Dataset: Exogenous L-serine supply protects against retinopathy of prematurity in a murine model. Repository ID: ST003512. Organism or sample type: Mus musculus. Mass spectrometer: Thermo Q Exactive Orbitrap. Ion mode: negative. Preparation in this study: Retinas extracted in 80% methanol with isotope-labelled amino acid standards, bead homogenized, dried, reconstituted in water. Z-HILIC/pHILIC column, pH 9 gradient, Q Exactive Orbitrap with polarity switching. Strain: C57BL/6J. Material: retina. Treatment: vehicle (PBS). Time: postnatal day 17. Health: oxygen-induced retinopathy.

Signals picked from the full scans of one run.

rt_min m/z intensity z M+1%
0.08 102.055 1.5e5 - -
0.08 88.039 1.2e5 - -
0.10 96.968 3.7e5 - -
0.12 112.050 1.6e6 1 3
0.12 146.023 1.0e6 - -
0.12 80.964 5.7e5 - -
0.12 73.028 4.9e5 - -
0.12 96.008 3.5e5 - -
0.12 134.046 1.8e5 - -
0.15 93.033 5.9e5 - -
0.15 95.979 1.3e5 - -
0.17 94.979 3.0e6 - -
0.17 172.956 7.5e5 - -
0.17 154.946 3.9e5 - -
0.26 116.927 1.1e5 - -
0.31 82.029 2.7e5 - -
0.31 107.024 1.4e5 - -
0.73 106.020 1.3e5 - -
0.82 106.060 1.3e5 - -
0.93 109.039 1.8e6 1 4
0.93 132.055 1.4e6 - -
0.93 91.029 1.3e6 1 3
0.93 107.043 8.3e5 1 3
0.93 92.024 8.1e5 - -
0.93 163.061 7.1e5 - -
0.93 120.055 7.1e5 - -
0.93 82.040 7.0e5 - -
0.93 148.050 5.6e5 1 6
0.93 110.035 5.4e5 - -
0.93 136.050 5.3e5 1 7
0.93 157.050 5.2e5 - -
0.93 105.044 4.7e5 - -
0.93 159.066 4.1e5 - -
0.93 81.045 3.9e5 1 3
0.93 147.066 3.6e5 - -
0.93 90.008 3.5e5 - -
0.93 175.061 3.0e5 1 9
0.93 162.066 2.4e5 - -
0.93 107.024 2.3e5 1 7
0.93 173.082 1.9e5 1 12
0.93 146.071 1.9e5 - -
0.93 116.024 1.7e5 - -
0.93 187.061 1.7e5 - -
0.93 161.082 1.4e5 - -
0.93 119.060 1.2e5 - -
0.93 146.034 1.1e5 - -
0.95 118.040 5.1e5 - -
0.95 173.045 1.1e5 - -
0.97 106.020 1.6e5 - -
0.99 107.035 5.5e6 1 3
0.99 186.077 4.3e5 1 9
1.02 106.040 1.6e7 - -
1.02 131.035 1.1e6 - -
1.02 145.050 1.1e6 - -
1.02 121.051 8.4e5 - -
1.02 133.050 7.6e5 - -
1.02 130.040 6.6e5 - -
1.02 171.066 5.2e5 - -
1.02 150.066 3.9e5 - -
1.02 123.055 3.7e5 - -
1.02 124.050 3.3e5 - -
1.02 95.024 2.9e5 - -
1.02 177.077 2.5e5 - -
1.02 82.029 2.5e5 - -
1.02 68.013 2.5e5 - -
1.02 172.061 2.4e5 - -
1.02 144.055 2.3e5 - -
1.02 198.077 2.2e5 - -
1.02 189.077 2.1e5 - -
1.02 108.019 2.1e5 - -
1.02 190.072 1.9e5 1 10
1.02 213.088 1.8e5 - -
1.02 202.072 1.7e5 1 16
1.02 111.055 1.5e5 - -
1.02 158.046 1.4e5 - -
1.02 210.077 1.3e5 - -
1.02 225.088 1.2e5 - -
1.02 183.066 1.2e5 - -
1.02 185.082 1.1e5 - -
1.02 188.056 1.1e5 - -
1.04 83.024 2.0e6 - -
1.04 149.045 2.3e5 1 8
1.04 138.066 1.9e5 - -
1.04 96.055 1.8e5 - -
1.04 216.088 1.3e5 1 14
1.04 184.061 1.3e5 1 11
1.04 134.071 1.3e5 - -
1.04 165.077 1.2e5 - -
1.04 200.093 1.1e5 - -
1.06 106.059 1.6e5 1 12
1.19 108.019 2.0e5 - -
1.34 122.035 6.4e5 1 4
1.34 134.035 4.6e5 1 5
1.34 161.045 1.7e5 - -
1.34 119.024 1.7e5 - -
1.34 125.034 1.6e5 - -
1.34 160.050 1.6e5 - -
1.34 111.019 1.5e5 - -
1.34 164.045 1.3e5 - -
1.34 150.029 1.3e5 - -
1.34 152.045 1.2e5 - -
1.34 133.039 1.1e5 - -
1.34 120.019 1.1e5 - -
1.45 106.020 1.2e5 - -
1.48 106.020 1.3e5 - -
1.63 106.060 1.3e5 - -
1.83 106.020 1.3e5 - -
1.88 106.059 1.2e5 - -
1.94 149.993 2.6e5 - -
1.94 106.020 1.2e5 - -
2.01 82.029 2.5e5 - -
2.05 106.020 1.1e5 - -
2.12 106.020 1.1e5 - -
2.18 106.060 1.3e5 - -
2.49 111.019 1.1e5 - -
2.71 878.496 5.3e5 1 66
2.71 857.517 1.8e5 1 55
2.71 834.527 1.7e5 1 55
2.71 906.527 1.7e5 1 65
2.73 264.139 4.6e5 2 24
2.75 272.136 2.0e5 - -
2.75 79.955 1.5e5 - -
2.78 531.302 2.2e6 1 24
2.78 79.956 3.6e5 - -
2.78 293.178 2.3e5 - -
2.78 866.553 2.0e5 1 65
2.78 84.706 1.7e5 - -
2.78 834.505 1.6e5 - -
2.78 885.547 1.6e5 - -
2.78 279.163 1.6e5 - -
2.78 266.349 1.4e5 - -
2.78 425.222 1.4e5 - -
2.78 279.668 1.3e5 - -
2.78 78.385 1.2e5 - -
2.78 88.489 1.2e5 - -
2.78 462.309 1.1e5 - -
2.80 265.147 4.5e8 1 13
2.80 283.263 3.6e6 1 17
2.80 96.959 1.5e6 - -
2.80 263.131 6.8e5 1 18
2.80 251.131 3.7e5 - -
2.80 79.956 3.0e5 - -
2.80 95.950 3.0e5 - -
2.80 299.108 2.8e5 - -
2.80 344.093 1.7e5 - -
2.80 265.459 1.4e5 - -
2.80 301.105 1.3e5 - -
2.80 88.489 1.2e5 - -
2.80 157.313 1.2e5 - -
2.80 250.144 1.2e5 - -
2.80 100.681 1.1e5 - -
2.84 265.069 2.0e6 1 12
2.84 327.232 1.8e6 1 29
2.84 303.232 1.7e6 1 21
2.84 265.227 1.6e6 1 20
2.84 237.116 4.2e5 - -
2.84 372.195 2.0e5 - -
2.84 279.232 2.0e5 - -
2.84 78.385 1.5e5 - -
2.84 305.247 1.4e5 - -
2.84 84.707 1.3e5 - -
2.87 255.232 4.4e6 1 18
2.87 281.247 8.3e5 1 20
2.87 253.216 3.8e5 - -
2.87 279.232 2.3e5 - -
2.87 194.972 1.9e5 - -
2.87 315.103 1.2e5 - -
2.87 204.088 1.1e5 - -
2.87 792.538 1.1e5 - -
2.89 281.142 1.6e7 1 12
2.89 279.126 3.5e6 1 11
2.89 227.200 4.2e5 1 19
2.89 640.399 2.0e5 - -
2.89 106.020 1.6e5 - -
2.89 196.971 1.3e5 - -
2.89 894.585 1.2e5 - -
2.92 252.072 3.3e6 1 8
2.92 374.244 6.0e5 1 21
2.92 762.506 1.4e5 1 63
2.92 195.968 1.4e5 - -
2.92 268.067 1.1e5 - -
2.95 199.169 8.1e5 1 12
2.95 239.059 1.9e5 - -
2.95 223.027 1.7e5 - -
2.98 293.175 3.8e6 1 16
2.98 236.095 1.0e6 1 10
2.98 236.104 8.6e5 1 12
2.98 230.996 3.4e5 1 6
2.98 820.569 2.0e5 - -
2.98 248.079 1.9e5 - -
2.98 220.146 1.4e5 - -
2.98 309.169 1.2e5 - -
3.01 221.153 5.3e5 1 19
3.01 185.153 2.3e5 1 14
3.03 182.008 1.4e5 - -
3.06 171.138 1.3e6 1 8
3.06 295.121 6.5e5 1 14
3.09 236.077 1.3e7 1 8
3.09 188.110 1.3e7 1 8
3.09 297.137 6.5e6 1 11
3.09 116.053 8.6e5 1 4
3.09 107.043 6.9e5 - -
3.09 163.061 5.5e5 - -
3.09 106.020 1.3e5 - -
3.09 162.980 1.2e5 - -
3.09 237.077 1.1e5 - -
3.11 165.039 1.3e6 - -
3.11 94.996 2.3e5 - -
3.11 106.059 1.5e5 - -
3.11 220.082 1.4e5 - -
3.11 160.050 1.1e5 - -
3.14 80.964 4.6e5 - -
3.14 126.016 4.1e5 - -
3.14 329.189 3.9e5 1 14
3.14 149.008 2.3e5 - -
3.14 173.024 2.2e5 - -
3.17 157.122 1.7e6 1 6
3.20 220.100 3.5e5 1 15
3.20 524.277 1.7e5 - -
3.27 150.000 3.9e5 - -
3.27 556.324 1.7e5 1 22
3.27 480.308 1.2e5 1 25
3.31 143.106 3.1e5 - -
3.35 112.984 1.0e7 1 1
3.35 213.962 4.2e6 1 6
3.35 68.994 1.3e6 - -
3.35 242.175 7.2e5 1 11
3.35 514.283 5.2e5 1 24
3.35 313.132 2.0e5 - -
3.38 265.147 1.9e7 - -
3.38 267.143 7.7e5 1 10
3.38 281.142 4.0e5 - -
3.38 279.126 1.4e5 - -
3.43 114.935 1.5e6 1 1
3.43 203.868 2.6e5 - -
3.43 205.866 2.3e5 - -
3.46 194.867 2.4e5 - -
3.46 123.901 2.2e5 - -
3.46 196.865 2.1e5 - -
3.48 105.935 1.5e5 - -
3.52 188.985 2.9e5 1 7
3.54 790.538 1.3e5 1 48
3.61 165.978 2.1e7 1 7
3.61 166.977 2.3e5 - -
3.63 134.034 2.1e5 - -
3.67 134.005 1.6e7 1 7
3.67 106.059 1.1e5 - -
3.69 197.968 4.2e5 1 9
3.97 91.021 8.2e5 - -
4.01 265.147 1.0e6 1 12
4.06 121.051 7.2e5 - -
4.15 106.020 1.1e5 - -
4.32 144.047 9.3e5 - -
4.38 192.014 4.9e5 - -
4.45 81.045 3.2e5 - -
4.57 133.990 1.2e5 - -
4.59 130.040 5.4e5 - -
4.59 105.044 3.7e5 - -
4.59 134.034 3.3e5 - -
4.59 90.009 3.2e5 - -
4.62 133.051 5.9e5 - -
4.62 175.061 2.3e5 - -
4.62 190.072 1.5e5 1 9
4.62 106.059 1.1e5 - -
4.64 121.039 1.1e6 1 4
4.66 125.034 2.1e5 1 5
4.70 106.020 1.2e5 - -
4.76 82.953 4.5e6 - -
4.76 84.950 1.6e6 - -
5.12 110.974 2.4e5 - -
5.16 126.904 1.9e5 - -
5.23 94.979 2.3e6 - -
5.23 161.967 2.2e5 - -
5.26 172.956 4.3e5 - -
5.26 154.946 2.4e5 - -
5.39 248.892 2.6e5 - -
5.39 250.891 1.1e5 - -
5.48 111.019 5.3e5 1 3
5.48 146.964 2.2e5 - -
5.57 119.993 1.1e6 1 3
5.61 104.016 8.9e5 1 2
5.63 151.983 3.3e5 - -
5.70 80.964 1.9e5 - -
5.88 155.045 5.3e5 - -
5.88 103.039 1.5e5 - -
5.94 189.033 1.8e6 1 5
5.96 456.130 3.2e5 1 17
6.01 132.011 4.0e5 - -
6.01 329.084 1.9e5 - -
6.01 541.171 1.6e5 1 24
6.03 266.088 3.6e5 1 13
6.03 135.043 3.1e5 - -
6.03 181.049 2.9e5 - -
6.05 134.046 2.2e7 1 5
6.11 533.185 3.8e5 - -
6.11 134.075 1.5e5 - -
6.11 288.070 1.3e5 1 13
6.15 150.066 2.3e5 - -
6.15 134.074 1.8e5 - -
6.17 166.016 3.3e6 1 4
6.17 196.027 2.0e6 1 5
6.23 178.017 1.5e6 1 4
6.46 172.956 3.3e5 - -
6.46 154.946 1.8e5 - -
6.48 218.102 2.6e6 1 8
6.61 462.172 2.6e5 1 18
6.70 152.001 3.6e5 - -
6.72 111.019 4.1e6 1 3
6.72 243.061 1.9e6 1 9
6.72 306.057 3.6e5 1 9
6.74 487.131 3.3e5 1 20
6.74 279.038 1.4e5 1 8
6.74 555.237 1.1e5 1 27
6.81 91.029 5.2e5 - -
6.81 89.038 2.1e5 - -
6.81 190.072 1.1e5 - -
6.89 89.008 4.8e5 - -
6.91 221.011 6.2e6 - -
6.91 177.039 4.8e5 - -
6.91 154.946 3.0e5 - -
6.91 222.011 2.6e5 - -
6.91 232.923 1.2e5 - -
6.93 191.018 8.7e5 1 7
6.93 129.018 6.3e5 1 5
6.93 89.038 5.4e5 - -
6.96 89.008 7.2e5 1 3
6.96 103.039 5.2e5 - -
6.96 288.985 1.2e5 - -
6.98 136.050 2.1e5 - -
7.00 265.147 3.8e5 - -
7.02 89.023 7.3e7 1 3
7.02 221.011 7.1e6 1 5
7.02 187.041 2.5e6 1 5
7.02 186.044 4.6e5 - -
7.02 298.988 4.0e5 - -
7.02 222.011 2.7e5 - -
7.02 177.039 2.6e5 - -
7.02 87.008 1.7e5 - -
7.02 148.990 1.3e5 - -
7.06 89.008 6.8e5 - -
7.06 129.018 3.5e5 - -
7.06 270.974 1.7e5 - -
7.09 293.051 1.6e5 1 13
7.09 157.012 1.5e5 - -
7.11 135.030 5.6e6 - -
7.11 160.060 1.2e5 - -
7.13 221.011 1.5e6 - -
7.13 146.044 1.1e5 - -
7.17 136.033 2.1e5 - -
7.22 124.990 2.5e6 1 2
7.27 148.050 2.1e5 - -
7.27 186.077 1.8e5 - -
7.27 90.008 1.6e5 - -
7.33 164.070 3.1e6 1 8
7.35 174.097 7.8e5 - -
7.35 105.044 1.7e5 - -
7.41 338.036 1.2e5 - -
7.43 217.082 4.7e5 - -
7.47 172.956 4.7e5 - -
7.54 189.039 2.1e5 - -
7.58 128.009 1.7e6 - -
7.63 128.034 5.2e6 1 4
7.63 134.048 1.9e5 - -
7.63 123.901 1.2e5 - -
7.65 91.029 2.4e5 - -
7.67 266.994 1.4e5 1 10
7.69 142.997 1.6e5 1 8
7.69 320.061 1.6e5 1 11
7.71 396.115 1.2e5 1 17
7.73 535.153 1.2e6 1 19
7.73 149.993 1.9e5 - -
7.75 267.072 2.9e7 1 11
7.75 135.030 7.0e6 1 5
7.75 92.024 5.2e5 1 4
7.78 268.070 3.2e5 - -
7.78 289.054 1.1e5 1 16
7.80 130.040 1.9e5 - -
7.80 171.066 1.3e5 - -
7.82 80.916 1.1e6 - -
7.82 78.918 9.9e5 - -
7.82 169.848 5.3e5 - -
7.82 222.764 3.7e5 - -
7.82 346.999 3.0e5 1 12
7.82 224.762 2.9e5 - -
7.84 167.850 3.5e5 - -
7.84 220.766 1.6e5 - -
7.84 171.846 1.5e5 - -
7.88 270.945 7.3e5 1 6
8.00 91.029 3.0e5 - -
8.02 254.014 1.3e5 - -
8.04 130.086 2.2e6 1 5
8.04 146.044 4.5e5 1 4
8.04 171.065 1.5e5 - -
8.06 137.103 5.7e5 - -
8.10 151.025 2.7e6 1 4
8.10 187.071 3.9e5 1 6
8.21 185.021 5.7e5 1 3
8.26 172.957 4.4e5 - -
8.26 154.946 2.6e5 - -
8.28 105.935 1.6e5 - -
